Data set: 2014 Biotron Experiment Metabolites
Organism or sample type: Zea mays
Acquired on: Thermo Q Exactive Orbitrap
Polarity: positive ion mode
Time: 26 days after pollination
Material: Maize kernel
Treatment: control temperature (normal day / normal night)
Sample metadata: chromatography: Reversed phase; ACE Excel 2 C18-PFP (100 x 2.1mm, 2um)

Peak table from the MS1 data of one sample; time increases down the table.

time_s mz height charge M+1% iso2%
886 90.5073 9.2e4 - - -
886 298.2740 9.2e4 - - -
887 81.5211 1.7e5 - - -
887 443.2411 8.8e4 - - -
888 424.3630 8.1e4 1 30 -
889 89.5073 5.4e5 - - -
889 310.2380 2.2e5 1 25 -
889 403.2487 9.9e4 - - -
889 429.3186 1.0e5 1 31 -
890 90.5074 1.2e5 - - -
890 81.5211 1.4e5 - - -
891 279.1591 1.5e6 1 18 2
891 149.0235 5.1e5 1 9 -
891 205.0863 3.3e5 - - -
891 296.2589 2.7e5 1 20 -
891 313.1439 2.5e5 1 24 -
891 84.0451 1.8e5 - - -
891 110.5191 1.2e5 - - -
892 89.5073 5.7e5 - - -
893 81.5211 1.4e5 - - -
893 110.5222 6.7e5 - - -
893 90.5073 1.2e5 - - -
893 402.3575 8.6e4 1 35 -
894 83.0531 1.9e5 - - -
894 228.2323 1.7e5 1 18 -
894 385.2922 1.6e5 1 21 -
895 380.3366 1.3e5 1 24 -
895 81.5211 1.4e5 - - -
895 90.5073 1.2e5 - - -
895 123.0492 1.1e5 - - -
896 101.0606 8.6e4 - - -
896 101.0689 8.5e4 - - -
896 271.2272 1.5e5 - - -
896 253.2161 1.3e5 - - -
898 336.3264 9.9e4 1 20 -
898 132.0355 9.7e4 - - -
899 89.5072 5.5e5 - - -
899 341.2661 2.6e5 1 23 -
899 319.2837 1.1e5 1 22 -
899 420.7640 2.6e5 - - -
